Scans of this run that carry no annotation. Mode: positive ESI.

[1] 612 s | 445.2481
> m/z = 80.018; intensity = 10
> m/z = 106.951; intensity = 9
> m/z = 158.161; intensity = 14
> m/z = 158.966; intensity = 14
> m/z = 198.089; intensity = 13
> m/z = 226.953; intensity = 29
> m/z = 233.028; intensity = 24
> m/z = 315.101; intensity = 16
> m/z = 327.177; intensity = 12
> m/z = 343.103; intensity = 11
> m/z = 358.050; intensity = 10
> m/z = 381.157; intensity = 10
> m/z = 382.097; intensity = 12
> m/z = 399.237; intensity = 19
> m/z = 401.221; intensity = 12
> m/z = 442.207; intensity = 11
> m/z = 443.223; intensity = 33
> m/z = 443.334; intensity = 100

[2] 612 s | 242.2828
> m/z = 80.945; intensity = 39
> m/z = 85.098; intensity = 29
> m/z = 87.977; intensity = 23
> m/z = 90.976; intensity = 100
> m/z = 107.968; intensity = 49
> m/z = 160.087; intensity = 33
> m/z = 173.989; intensity = 30
> m/z = 174.080; intensity = 23
> m/z = 175.009; intensity = 40
> m/z = 175.042; intensity = 56
> m/z = 188.110; intensity = 30
> m/z = 195.972; intensity = 24
> m/z = 213.948; intensity = 29

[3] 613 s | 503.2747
> m/z = 102.075; intensity = 8
> m/z = 168.072; intensity = 7
> m/z = 170.034; intensity = 8
> m/z = 184.887; intensity = 15
> m/z = 234.023; intensity = 7
> m/z = 263.125; intensity = 8
> m/z = 268.968; intensity = 7
> m/z = 275.163; intensity = 8
> m/z = 344.998; intensity = 15
> m/z = 373.946; intensity = 8
> m/z = 399.238; intensity = 7
> m/z = 400.251; intensity = 7
> m/z = 407.754; intensity = 7
> m/z = 457.275; intensity = 33
> m/z = 501.227; intensity = 14
> m/z = 501.277; intensity = 20
> m/z = 501.345; intensity = 14
> m/z = 503.281; intensity = 100

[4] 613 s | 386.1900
> m/z = 80.939; intensity = 46
> m/z = 123.041; intensity = 43
> m/z = 148.008; intensity = 48
> m/z = 168.036; intensity = 50
> m/z = 169.039; intensity = 56
> m/z = 183.012; intensity = 39
> m/z = 184.873; intensity = 39
> m/z = 190.024; intensity = 54
> m/z = 191.018; intensity = 98
> m/z = 227.250; intensity = 37
> m/z = 247.085; intensity = 39
> m/z = 253.109; intensity = 39
> m/z = 265.138; intensity = 37
> m/z = 334.207; intensity = 39
> m/z = 341.199; intensity = 94
> m/z = 342.200; intensity = 65
> m/z = 343.216; intensity = 63
> m/z = 384.290; intensity = 100

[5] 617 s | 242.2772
> m/z = 107.965; intensity = 42
> m/z = 149.107; intensity = 25
> m/z = 152.969; intensity = 23
> m/z = 168.039; intensity = 29
> m/z = 195.971; intensity = 100
> m/z = 200.119; intensity = 42
> m/z = 204.114; intensity = 32
> m/z = 213.978; intensity = 23
> m/z = 226.135; intensity = 22

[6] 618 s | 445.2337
> m/z = 90.976; intensity = 5
> m/z = 137.053; intensity = 6
> m/z = 148.007; intensity = 8
> m/z = 198.963; intensity = 6
> m/z = 230.016; intensity = 5
> m/z = 242.934; intensity = 7
> m/z = 249.050; intensity = 5
> m/z = 282.105; intensity = 5
> m/z = 312.252; intensity = 7
> m/z = 331.931; intensity = 6
> m/z = 344.173; intensity = 10
> m/z = 371.165; intensity = 6
> m/z = 399.221; intensity = 6
> m/z = 405.240; intensity = 7
> m/z = 431.198; intensity = 6
> m/z = 443.270; intensity = 6
> m/z = 443.332; intensity = 35
> m/z = 445.240; intensity = 100

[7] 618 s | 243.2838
> m/z = 85.101; intensity = 63
> m/z = 90.976; intensity = 100
> m/z = 107.966; intensity = 74
> m/z = 151.979; intensity = 56
> m/z = 173.107; intensity = 54
> m/z = 173.990; intensity = 43
> m/z = 189.134; intensity = 39
> m/z = 195.970; intensity = 43
> m/z = 213.068; intensity = 52
> m/z = 241.040; intensity = 35

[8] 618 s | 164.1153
> m/z = 81.043; intensity = 5
> m/z = 83.060; intensity = 6
> m/z = 84.046; intensity = 4
> m/z = 90.977; intensity = 6
> m/z = 106.066; intensity = 5
> m/z = 107.059; intensity = 4
> m/z = 124.088; intensity = 100
> m/z = 125.082; intensity = 4
> m/z = 144.964; intensity = 5
> m/z = 148.087; intensity = 7
> m/z = 149.069; intensity = 8
> m/z = 150.075; intensity = 6
> m/z = 164.118; intensity = 34

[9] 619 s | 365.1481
> m/z = 82.944; intensity = 11
> m/z = 90.976; intensity = 100
> m/z = 105.036; intensity = 15
> m/z = 106.964; intensity = 17
> m/z = 124.086; intensity = 12
> m/z = 141.091; intensity = 11
> m/z = 151.141; intensity = 10
> m/z = 158.964; intensity = 83
> m/z = 163.000; intensity = 36
> m/z = 183.963; intensity = 13
> m/z = 207.073; intensity = 13
> m/z = 212.242; intensity = 12
> m/z = 226.951; intensity = 54
> m/z = 230.983; intensity = 10
> m/z = 317.199; intensity = 12
> m/z = 325.819; intensity = 13
> m/z = 363.146; intensity = 10
> m/z = 363.176; intensity = 20

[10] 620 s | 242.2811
> m/z = 85.098; intensity = 4
> m/z = 90.977; intensity = 8
> m/z = 101.056; intensity = 4
> m/z = 103.015; intensity = 5
> m/z = 107.967; intensity = 9
> m/z = 119.063; intensity = 6
> m/z = 145.085; intensity = 5
> m/z = 148.994; intensity = 4
> m/z = 172.977; intensity = 6
> m/z = 175.037; intensity = 4
> m/z = 176.061; intensity = 7
> m/z = 195.974; intensity = 18
> m/z = 198.115; intensity = 6
> m/z = 199.094; intensity = 4
> m/z = 199.122; intensity = 5
> m/z = 213.987; intensity = 11
> m/z = 227.101; intensity = 5
> m/z = 242.285; intensity = 100

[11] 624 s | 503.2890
> m/z = 123.040; intensity = 4
> m/z = 138.061; intensity = 5
> m/z = 170.034; intensity = 6
> m/z = 198.088; intensity = 4
> m/z = 284.101; intensity = 5
> m/z = 315.054; intensity = 5
> m/z = 317.057; intensity = 5
> m/z = 361.246; intensity = 5
> m/z = 373.232; intensity = 5
> m/z = 399.242; intensity = 6
> m/z = 457.275; intensity = 8
> m/z = 458.227; intensity = 5
> m/z = 458.275; intensity = 8
> m/z = 501.006; intensity = 5
> m/z = 501.194; intensity = 5
> m/z = 501.261; intensity = 22
> m/z = 501.332; intensity = 13
> m/z = 503.288; intensity = 100

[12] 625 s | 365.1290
> m/z = 90.975; intensity = 45
> m/z = 104.006; intensity = 5
> m/z = 140.976; intensity = 10
> m/z = 153.053; intensity = 5
> m/z = 158.964; intensity = 48
> m/z = 163.002; intensity = 7
> m/z = 169.043; intensity = 6
> m/z = 169.995; intensity = 10
> m/z = 193.086; intensity = 10
> m/z = 226.952; intensity = 47
> m/z = 231.061; intensity = 5
> m/z = 233.116; intensity = 7
> m/z = 235.995; intensity = 6
> m/z = 250.977; intensity = 8
> m/z = 251.129; intensity = 8
> m/z = 277.135; intensity = 5
> m/z = 297.100; intensity = 6
> m/z = 365.134; intensity = 100

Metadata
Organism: Homo sapiens
Instrument: impact
Preparation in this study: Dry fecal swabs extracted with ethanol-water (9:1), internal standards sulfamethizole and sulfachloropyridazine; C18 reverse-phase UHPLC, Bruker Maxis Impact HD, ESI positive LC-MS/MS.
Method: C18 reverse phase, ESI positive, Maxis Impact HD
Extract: ethanol-water (9:1)
Material: feces
Time: day 0
Clinical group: healthy
Project: Malawi Legume Study
